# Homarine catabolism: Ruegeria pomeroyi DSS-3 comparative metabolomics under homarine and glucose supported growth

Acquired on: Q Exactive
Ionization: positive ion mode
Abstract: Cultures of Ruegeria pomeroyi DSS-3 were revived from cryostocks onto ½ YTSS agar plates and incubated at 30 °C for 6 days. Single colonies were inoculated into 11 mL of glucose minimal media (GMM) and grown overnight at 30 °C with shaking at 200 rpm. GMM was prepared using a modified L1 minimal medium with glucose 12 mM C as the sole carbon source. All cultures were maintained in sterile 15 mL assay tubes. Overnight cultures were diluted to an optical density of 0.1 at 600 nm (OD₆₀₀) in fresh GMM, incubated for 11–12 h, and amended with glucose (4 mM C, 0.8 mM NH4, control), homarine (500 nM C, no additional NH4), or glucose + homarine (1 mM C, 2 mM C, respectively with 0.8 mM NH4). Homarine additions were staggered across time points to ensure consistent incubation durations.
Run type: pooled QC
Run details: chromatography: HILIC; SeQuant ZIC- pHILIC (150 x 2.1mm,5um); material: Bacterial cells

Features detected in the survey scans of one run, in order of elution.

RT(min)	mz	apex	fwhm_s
5.01	148.9934	4.1e4	23
5.01	141.0470	3.1e4	29
5.03	85.0515	3.5e4	54
5.03	139.0503	3.0e4	82
5.05	60.0582	9.8e4	45
5.05	420.3318	3.3e4	38
5.05	133.0841	2.7e4	25
5.05	125.0962	1.7e4	12
5.06	319.0547	6.7e4	27
5.06	117.1138	2.4e4	18
5.06	157.1699	1.8e4	16
5.08	404.0320	3.0e4	23
5.09	123.9410	3.0e4	24
5.11	137.0822	2.8e4	19
5.12	134.0903	3.9e4	30
5.14	135.0965	4.6e4	9
5.14	137.0589	4.5e4	24
5.14	124.0406	1.7e4	25
5.15	335.0285	1.8e4	27
5.15	141.1387	1.7e4	38
5.17	182.1086	3.1e4	25
5.17	120.1021	1.9e4	18
5.20	96.0561	5.1e4	16
5.20	180.0957	2.1e4	31
5.22	112.0621	1.1e5	15
5.22	86.0970	3.7e4	15
5.22	84.0814	1.8e4	21
5.23	135.0966	5.4e4	25
5.23	107.0608	3.7e4	24
5.23	352.2592	2.1e4	40
5.23	183.1017	1.9e4	79
5.23	106.0656	1.7e4	25
5.26	212.0741	3.2e4	22
5.26	97.0514	1.8e4	16
5.26	148.0950	1.8e4	25
5.26	155.1067	1.7e4	15
5.30	225.0660	2.4e4	25
5.34	133.0634	3.0e4	23
5.34	340.3483	1.8e4	129
5.36	162.0761	4.9e4	31
5.36	165.0738	3.4e4	40
5.36	227.2005	1.8e4	21
5.41	60.0582	8.1e4	8
5.41	167.0836	7.5e4	40
5.42	474.8935	1.8e4	37
5.42	125.0381	1.7e4	36
5.42	330.0596	1.7e4	27
5.45	262.1244	1.9e4	27
5.47	84.0450	1.9e4	72
5.49	126.0664	1.7e5	4
5.49	114.0665	1.6e5	4
5.49	154.0975	1.6e5	4
5.49	103.0870	1.6e5	4
5.49	115.0869	1.6e5	4
5.49	151.0974	1.5e5	4
5.49	125.0824	1.5e5	4
5.49	113.0713	1.4e5	4
5.49	145.0972	1.1e5	4
5.49	139.0979	1.1e5	3
5.49	127.0867	1.0e5	4
5.49	84.0563	9.7e4	4
5.49	126.1027	8.8e4	5
5.49	100.0510	7.7e4	4
5.49	111.0920	7.4e4	4
5.49	152.0819	7.3e4	5
5.49	87.0923	7.3e4	5
5.49	168.1132	7.0e4	7
5.49	109.0764	6.5e4	4
5.49	150.1027	5.7e4	5
5.49	153.0771	5.6e4	4
5.49	103.0506	5.6e4	6
5.49	220.1184	5.2e4	6
5.49	130.0613	5.2e4	4
5.49	176.1394	5.0e4	5
5.49	108.0560	4.9e4	5
5.49	89.0352	4.8e4	5
5.49	195.0878	4.7e4	4
5.49	155.0815	4.4e4	5
5.49	100.0874	4.4e4	7
5.49	132.0769	4.2e4	8
5.49	85.0402	4.2e4	6
5.49	157.0972	4.2e4	4
5.49	69.0455	4.1e4	14
5.49	142.0611	4.1e4	6
5.49	99.0922	3.7e4	8
5.49	129.1024	3.6e4	7
5.49	182.1027	3.5e4	6
5.49	127.0616	3.4e4	9
5.49	127.0503	3.4e4	7
5.49	232.1193	3.3e4	40
5.49	176.0920	2.8e4	21
5.49	114.0553	2.2e4	43
5.49	204.1233	2.2e4	26
5.49	165.0681	2.2e4	11
5.49	118.0618	2.2e4	11
5.49	170.1288	2.0e4	25
5.49	198.1235	1.7e4	21
5.50	133.0635	2.1e4	8
5.53	140.1434	8.8e4	36
5.53	250.1782	2.2e4	28
5.55	60.0582	7.6e4	6
5.55	367.0938	2.1e4	13
5.55	383.2175	1.8e4	21
5.56	108.0812	7.5e4	199
5.56	110.0604	4.6e4	27
5.56	537.1657	2.6e4	15
5.56	162.0088	2.4e4	76
5.58	367.3318	2.4e4	31
5.58	185.1285	2.3e4	130
5.60	119.0687	3.7e4	43
5.60	298.1141	1.8e4	5
5.61	84.0580	3.2e4	13
5.61	147.0804	3.1e4	10
5.61	72.0451	1.9e4	11
5.63	143.1543	3.7e4	48
5.63	493.3271	2.8e4	28
5.63	306.1810	2.4e4	20
5.63	139.0498	2.3e4	6
5.63	394.3527	2.0e4	15
5.63	105.0702	1.8e4	8
5.64	170.0597	5.2e4	17
5.64	78.9563	2.7e4	33
5.64	334.3104	2.4e4	39
5.64	60.0674	2.0e4	30
5.64	242.1580	2.0e4	40
5.66	275.1751	2.4e4	17
5.66	79.0422	2.1e4	19
5.66	212.0328	1.9e4	23
5.66	262.1437	1.8e4	15
5.67	165.1468	2.8e4	9
5.67	391.9606	2.3e4	14
5.67	212.1645	2.2e4	46
5.69	148.0969	5.1e4	17
5.69	199.1694	2.5e4	87
5.69	79.0421	2.3e4	8
5.69	317.1918	2.1e4	34
5.70	60.0582	1.2e5	61
5.70	220.1332	9.9e4	295
5.70	125.0711	6.7e4	9
5.70	105.0428	5.6e4	11
5.70	405.1992	3.3e4	16
5.70	150.0267	3.0e4	23
5.70	280.1653	2.2e4	21
5.70	475.2972	2.1e4	29
5.70	85.0403	2.1e4	5
5.72	139.0978	5.0e4	22
5.72	342.2025	2.2e4	6
5.73	67.0424	4.4e4	13
5.75	128.9537	1.4e5	39
5.75	211.1692	3.3e4	17
5.76	680.4796	3.7e4	17
5.76	278.9032	3.6e4	29
5.76	162.1278	2.4e4	18
5.78	141.0004	6.9e4	14
5.78	256.2635	5.7e4	246
5.78	144.9275	5.5e4	38
5.78	226.1801	5.3e4	33
5.80	161.0962	8.4e4	326
5.80	208.1697	4.2e4	42
5.80	210.0503	3.9e4	10
5.80	288.2895	3.8e4	17
5.80	176.1395	3.6e4	10
5.81	82.0532	6.8e4	114
5.81	277.0950	3.6e4	22
5.81	123.6105	2.3e4	4
5.83	166.0723	3.8e4	16
5.83	262.1245	3.1e4	14
5.83	232.1193	2.5e4	7
5.84	400.8874	6.5e4	26
5.86	193.1338	3.8e4	12
5.87	125.0712	1.0e5	21
5.87	141.5078	9.4e4	5
5.87	139.0501	4.5e4	15
5.87	329.2795	4.0e4	19
5.87	133.0635	3.1e4	20
5.90	81.0454	1.6e5	303
5.90	243.2069	3.5e4	6
5.92	103.0546	8.1e4	29
5.92	244.2634	4.0e4	10
5.94	144.0811	9.2e4	24
5.94	226.1591	5.5e4	102
5.94	142.5188	4.2e4	6
5.94	123.6140	3.1e4	10
5.95	121.0844	9.5e4	17
5.95	140.9591	8.0e4	12
5.95	384.3584	6.3e4	41
5.95	336.3259	6.0e4	52
5.97	104.0373	5.2e4	16
5.97	396.3946	4.5e4	25
5.98	96.0766	7.4e4	24
6.00	73.0403	9.8e4	31
6.00	108.0812	7.9e4	164
6.01	167.0897	1.3e5	23
6.01	141.1047	1.3e5	18
6.01	316.1883	1.1e5	125
6.01	201.1366	1.1e5	26
6.01	191.1107	6.4e4	8
6.01	277.0949	4.4e4	10
6.01	66.0346	4.2e4	63
6.03	102.0918	9.0e4	104
